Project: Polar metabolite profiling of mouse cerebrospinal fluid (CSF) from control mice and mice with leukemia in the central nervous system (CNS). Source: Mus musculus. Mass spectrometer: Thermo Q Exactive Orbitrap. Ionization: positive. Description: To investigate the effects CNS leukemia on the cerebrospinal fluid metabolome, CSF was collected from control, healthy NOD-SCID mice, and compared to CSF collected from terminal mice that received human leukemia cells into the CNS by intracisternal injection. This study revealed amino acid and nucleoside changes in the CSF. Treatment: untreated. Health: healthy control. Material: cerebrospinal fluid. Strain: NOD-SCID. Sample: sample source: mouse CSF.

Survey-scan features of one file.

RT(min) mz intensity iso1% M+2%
12.18 244.023 2.9e5 - -
12.18 365.118 2.9e5 - -
12.18 202.997 2.5e5 - -
12.18 214.099 2.2e5 - -
12.18 274.040 2.1e5 - -
12.18 370.252 2.1e5 - -
12.18 271.044 2.1e5 - -
12.18 499.070 2.1e5 - -
12.21 382.097 4.3e5 - -
12.21 296.170 3.4e5 - -
12.21 502.001 3.2e5 - -
12.21 207.061 2.7e5 - -
12.21 379.134 2.2e5 - -
12.24 484.975 3.3e5 - -
12.26 357.249 3.5e5 - -
12.29 368.081 3.6e5 - -
12.29 295.058 3.1e5 - -
12.34 116.070 1.1e6 - -
12.34 133.097 8.0e5 - -
12.34 189.134 3.6e5 - -
12.34 350.071 2.8e5 - -
12.37 115.086 3.7e5 - -
12.37 218.150 2.2e5 - -
12.40 222.133 3.6e5 - -
12.40 117.138 3.6e5 - -
12.42 364.086 2.3e6 12 -
12.42 250.055 2.1e6 10 -
12.42 269.061 9.7e5 - -
12.42 409.144 7.9e5 17 -
12.42 97.991 4.5e5 - -
12.42 285.039 3.2e5 - -
12.42 180.044 3.0e5 - -
12.45 139.018 1.3e6 - -
12.45 386.069 6.9e5 - -
12.45 443.060 2.9e5 - -
12.45 206.066 2.6e5 - -
12.45 427.082 2.4e5 - -
12.45 321.128 2.3e5 - -
12.50 144.138 5.8e5 - -
12.50 348.092 3.1e5 - -
12.50 290.206 3.1e5 - -
12.53 184.181 2.2e6 - -
12.53 479.197 1.8e6 19 -
12.53 217.154 1.0e6 14 -
12.53 247.151 8.3e5 - -
12.53 182.165 7.6e5 - -
12.53 451.166 3.6e5 - -
12.53 131.081 3.0e5 - -
12.53 125.107 2.7e5 - -
12.53 247.060 2.2e5 - -
12.53 277.102 2.1e5 - -
12.56 434.139 2.1e6 19 -
12.56 208.045 1.2e6 - -
12.56 456.121 6.7e5 22 -
12.56 185.165 2.4e5 - -
12.58 141.138 1.6e6 - -
12.58 247.154 6.9e5 - -
12.58 124.087 5.6e5 - -
12.61 301.066 2.9e5 - -
12.61 84.064 2.1e5 - -
12.64 249.170 1.0e6 - -
12.67 273.161 4.4e5 - -
12.67 379.043 3.3e5 - -
12.67 351.138 2.4e5 - -
12.69 156.149 3.8e5 - -
12.69 309.044 3.5e5 - -
12.69 332.060 3.3e5 - -
12.69 187.180 2.1e5 - -
12.72 247.270 2.5e5 - -
12.72 86.071 2.1e5 - -
12.75 247.178 8.7e5 13 -
12.75 248.162 8.5e5 - -
12.75 480.097 4.3e5 - -
12.80 186.196 7.2e5 - -
12.80 458.222 5.3e5 20 -
12.83 247.175 8.4e5 - -
12.83 114.111 6.7e5 - -
12.83 185.184 2.8e5 - -
12.85 247.147 3.3e5 - -
12.85 247.267 2.2e5 - -
12.88 212.212 6.0e5 16 -
12.91 72.081 1.4e6 7 -
12.91 339.055 7.0e5 - -
12.91 361.037 2.2e5 - -
12.93 132.077 1.4e6 - -
12.93 231.097 5.6e5 - -
12.93 249.107 4.8e5 - -
12.93 384.112 4.2e5 - -
12.93 247.063 2.2e5 - -
12.96 330.081 4.0e5 - -
12.99 318.081 5.3e5 - -
13.07 250.037 3.0e6 9 5
13.07 279.154 8.1e5 12 -
13.07 408.113 2.2e5 - -
13.10 98.096 5.3e5 - -
13.15 210.196 5.0e5 - -
13.18 189.087 1.1e6 9 -
13.18 129.102 7.5e5 - -
13.18 96.081 5.7e5 - -
13.18 124.087 5.0e5 - -
13.18 270.148 4.4e5 - -
13.18 325.142 3.3e5 - -
13.18 186.123 2.8e5 - -
13.18 363.055 2.6e5 - -
13.18 148.110 2.6e5 - -
13.20 84.081 1.1e6 - -
13.20 358.200 2.2e5 - -
13.23 137.103 2.7e6 - -
13.23 132.077 9.9e5 - -
13.23 249.107 6.1e5 - -
13.23 231.097 5.1e5 - -
13.23 194.102 2.6e5 - -
13.26 154.123 3.3e5 - -
13.34 163.071 5.8e5 - -
13.34 124.087 5.1e5 - -
13.37 74.094 2.4e5 - -
13.39 128.070 1.0e6 7 -
13.39 339.055 2.4e5 - -
13.42 83.060 2.8e6 - -
13.42 75.100 1.6e6 - -
13.42 366.066 2.8e5 - -
13.45 413.154 2.8e5 - -
13.55 70.065 4.3e5 - -
13.58 159.149 1.6e6 - -
13.58 141.138 1.5e6 - -
13.58 243.097 2.6e5 - -
13.61 175.182 2.8e5 - -
13.63 116.070 9.6e5 - -
13.63 175.125 9.6e5 - -
13.63 124.087 4.9e5 - -
13.63 175.180 3.5e5 - -
13.63 386.206 2.4e5 - -
13.63 185.118 2.2e5 - -
13.66 132.077 1.8e6 - -
13.66 130.050 1.7e6 5 -
13.66 203.102 1.6e6 - -
13.66 158.092 1.3e6 8 -
13.66 144.065 1.3e6 - -
13.66 245.113 1.3e6 12 -
13.66 130.097 1.2e6 - -
13.66 173.092 1.0e6 - -
13.66 231.097 9.6e5 - -
13.66 249.107 9.6e5 - -
13.66 197.101 8.0e5 - -
13.66 309.128 7.2e5 - -
13.66 219.097 6.5e5 - -
13.66 364.243 5.1e5 - -
13.66 263.123 5.0e5 - -
13.66 233.113 4.0e5 - -
13.66 257.113 3.1e5 - -
13.66 222.097 2.9e5 - -
13.66 230.113 2.7e5 - -
13.66 305.134 2.5e5 - -
13.66 287.123 2.4e5 - -
13.66 157.108 2.3e5 - -
13.66 407.092 2.2e5 - -
13.69 176.116 2.1e6 8 -
13.69 184.124 1.8e6 - -
13.69 158.165 1.3e6 - -
13.69 175.127 1.1e6 - -
13.69 175.112 8.1e5 - -
13.69 184.130 5.3e5 - -
13.69 70.065 4.5e5 - -
13.69 175.129 4.4e5 - -
13.69 175.056 3.3e5 - -
13.69 207.109 2.1e5 - -
13.72 87.092 1.5e6 - -
13.72 116.107 6.4e5 - -
13.72 124.087 4.3e5 - -
13.72 185.135 2.9e5 - -
13.72 138.105 2.2e5 - -
13.72 185.134 2.2e5 - -
13.74 88.076 3.0e6 - -
13.74 83.060 2.8e6 - -
13.74 72.081 1.5e6 - -
13.74 185.119 2.5e5 - -
13.74 167.103 2.5e5 - -
13.82 144.065 1.1e6 - -
13.82 122.076 2.6e5 - -
13.96 431.383 3.2e5 - -
13.99 124.087 4.2e5 - -
14.01 285.199 2.7e5 - -
14.09 104.070 1.7e6 - -
14.09 189.134 5.2e5 - -
14.28 83.060 2.3e6 - -
14.28 75.100 1.5e6 - -
14.28 145.170 3.6e5 - -
14.34 132.077 3.6e5 - -
14.36 144.065 1.0e6 - -
14.39 353.222 2.2e5 56 -
14.42 205.082 6.7e5 - -
14.47 83.060 2.1e6 - -
14.55 429.278 2.2e5 - -
14.58 284.196 1.7e6 - -
14.58 157.133 9.1e5 - -
14.58 132.102 4.0e5 - -
14.61 124.087 5.1e5 - -
14.63 286.116 2.2e5 - -
14.66 436.341 6.0e5 - -
14.77 119.081 4.1e5 - -
14.91 126.055 1.1e6 - -
14.91 276.195 7.4e5 - -
14.96 428.274 6.5e5 - -
15.07 228.195 5.1e5 - -
15.18 141.138 1.4e6 - -
15.18 189.087 4.4e5 - -
15.23 83.060 2.0e6 - -
15.23 75.100 1.4e6 - -
15.26 207.097 1.1e6 9 -
15.34 257.932 2.9e5 - -
15.37 239.138 1.2e6 - -
15.37 116.126 3.7e5 - -
15.39 124.087 5.1e5 - -
15.69 83.060 2.1e6 - -
15.69 206.113 5.6e5 - -
15.69 124.087 4.2e5 - -
15.72 104.070 1.5e6 - -
15.77 217.191 2.9e5 - -
15.80 117.066 3.6e5 - -
15.85 172.133 1.3e6 - -
15.85 202.180 5.9e5 - -
15.85 236.123 3.0e5 - -
15.91 392.287 4.3e5 - -
15.93 176.103 1.9e6 7 -
15.93 162.087 2.6e5 - -
15.96 147.076 1.0e6 - -
16.12 177.087 5.3e5 - -
16.12 75.055 4.9e5 - -
16.15 141.138 1.2e6 - -
16.15 194.084 8.5e5 - -
16.15 124.087 3.8e5 - -
16.21 163.071 1.1e6 7 15
16.21 194.117 6.6e5 - -
16.48 74.098 2.3e5 - -
16.53 164.103 8.2e5 - -
16.56 144.065 6.8e5 - -
16.56 339.263 4.3e5 - -
16.56 191.164 2.3e5 - -
16.58 105.066 9.0e5 - -
16.58 124.087 4.4e5 - -
16.72 132.077 8.9e5 - -
16.77 143.039 7.2e5 - -
16.77 89.107 4.6e5 - -
16.80 135.076 2.1e6 6 -
16.80 126.055 9.6e5 - -
16.80 144.065 7.7e5 - -
16.80 112.087 4.6e5 - -
16.80 241.154 2.8e5 - -
16.88 250.050 3.9e5 - -
16.91 146.165 6.1e5 - -
16.91 202.068 3.3e5 - -
16.91 172.097 2.3e5 - -
16.94 203.223 1.6e6 12 -
16.94 316.187 2.1e5 - -
16.96 140.971 4.5e5 - -
16.96 180.964 3.5e5 - -
16.96 202.921 2.1e5 - -
16.99 194.115 3.8e5 - -
16.99 186.944 3.5e5 - -
16.99 226.936 2.8e5 - -
17.02 128.963 5.4e5 - -
17.02 296.050 2.3e5 - -
17.04 166.975 3.6e5 - -
17.04 256.058 2.3e5 - -
17.07 212.032 1.2e6 - -
17.07 292.908 2.9e5 - -
17.07 252.025 2.7e5 - -
17.07 358.879 2.6e5 - -
17.10 128.963 6.2e5 - -
17.12 128.947 2.4e6 - -
17.12 226.904 5.4e5 - -
17.12 181.008 5.0e5 - -
17.12 400.836 3.8e5 - -
17.12 334.865 3.2e5 - -
17.12 243.964 2.7e5 - -
17.12 120.940 2.1e5 - -
17.15 128.914 1.4e6 - -
17.15 803.283 7.4e5 - -
17.15 128.944 5.2e5 - -
17.15 504.804 4.9e5 - -
17.15 699.768 3.5e5 - -
17.15 129.138 3.4e5 - -
17.15 611.867 3.1e5 - -
17.15 274.787 2.6e5 - -
17.18 403.884 1.4e6 - -
17.18 990.756 1.2e6 - -
17.18 854.293 8.1e5 - -
17.18 783.776 7.4e5 - -
17.18 728.321 6.5e5 - -
17.18 899.728 5.8e5 - -
17.18 784.743 5.4e5 - -
17.18 930.727 4.7e5 - -
17.18 528.886 4.2e5 - -
17.18 442.874 3.6e5 - -
17.18 315.905 3.4e5 - -
17.18 77.641 2.7e5 - -
17.20 665.818 2.1e6 - -
17.20 937.775 1.5e6 - -
17.20 319.902 1.5e6 - -
17.20 102.974 1.2e6 - -
17.20 169.949 1.1e6 - -
17.20 561.827 1.0e6 - -
17.20 674.836 9.0e5 - -
17.20 939.746 9.0e5 - -
17.20 721.776 7.7e5 - -
17.20 907.275 6.8e5 - -
17.20 209.972 6.5e5 - -
17.20 919.737 6.5e5 - -
17.20 128.970 6.3e5 - -
17.20 844.724 4.3e5 - -
17.20 976.665 4.2e5 - -
17.20 615.310 3.8e5 - -
17.20 655.330 3.4e5 - -
17.20 77.642 3.3e5 - -
17.23 727.819 2.3e6 - -
17.23 895.783 2.1e6 - -
17.23 128.960 2.1e6 - -
17.23 623.827 1.7e6 - -
17.23 128.993 1.6e6 - -
17.23 234.905 1.4e6 - -
17.23 870.700 1.4e6 - -
17.23 448.848 1.3e6 - -
17.23 274.894 1.2e6 - -
17.23 603.818 1.2e6 - -
17.23 739.813 1.2e6 - -
17.23 128.945 1.1e6 - -
17.23 519.837 9.1e5 - -
17.23 762.763 9.0e5 - -
17.23 812.302 8.5e5 61 -
17.23 959.755 8.4e5 - -
17.23 340.860 7.3e5 - -
17.23 317.915 7.2e5 - -
17.23 761.793 6.7e5 - -
17.23 248.930 6.5e5 - -
17.23 814.274 6.3e5 - -
17.23 686.328 5.7e5 48 -
17.23 380.848 5.4e5 - -
17.23 168.938 5.4e5 - -
17.23 708.311 5.1e5 - -
17.23 234.933 4.8e5 - -
17.23 803.785 4.7e5 - -
17.23 413.265 4.7e5 - -
17.23 783.274 4.4e5 - -
17.23 876.775 4.3e5 - -
17.23 943.690 4.3e5 - -
17.23 422.870 3.6e5 - -
17.23 275.033 3.3e5 - -
17.23 79.647 3.3e5 - -
17.23 843.302 3.2e5 - -
17.23 544.796 3.2e5 - -
17.23 961.727 3.0e5 - -
17.23 91.419 3.0e5 - -
17.23 70.753 3.0e5 - -
17.23 79.646 2.9e5 - -
17.23 91.697 2.4e5 - -
17.26 833.783 3.0e6 - -
17.26 696.819 2.5e6 15 -
17.26 853.791 2.5e6 - -
17.26 382.878 1.7e6 - -
17.26 842.800 1.7e6 - -
17.26 758.818 1.4e6 - -
17.26 862.809 1.1e6 - -
17.26 926.783 9.9e5 - -
17.26 398.840 9.4e5 - -
17.26 531.831 8.4e5 - -
17.26 739.311 7.3e5 - -
17.26 550.837 6.9e5 - -
17.26 442.900 6.6e5 - -
17.26 801.311 5.8e5 - -
17.26 845.774 5.4e5 - -
17.26 887.766 5.1e5 - -
17.26 759.319 4.8e5 - -
17.26 719.802 4.5e5 - -
17.26 294.873 4.4e5 - -
17.26 941.717 4.4e5 - -
17.26 979.764 4.2e5 - -
17.26 316.906 3.9e5 - -
17.26 72.758 3.8e5 - -
17.26 91.421 3.1e5 - -
17.26 70.315 3.1e5 - -
17.26 901.700 3.0e5 - -
17.26 274.789 3.0e5 - -
17.26 100.751 2.6e5 - -
17.26 376.858 2.5e5 - -
17.28 610.863 2.7e6 - -
17.28 749.800 2.4e6 - -
17.28 685.827 2.0e6 - -
17.28 866.760 1.9e6 19 -
17.28 292.875 1.7e6 - -
17.28 950.737 1.6e6 - -
17.28 581.836 1.6e6 - -
17.28 358.917 1.4e6 - -
17.28 612.836 1.3e6 - -
17.28 128.961 1.2e6 - -
17.28 815.746 1.1e6 - -
17.28 332.868 1.1e6 - -
17.28 625.785 1.1e6 - -
17.28 234.907 1.0e6 - -
17.28 404.885 9.6e5 - -
17.28 274.897 9.1e5 - -
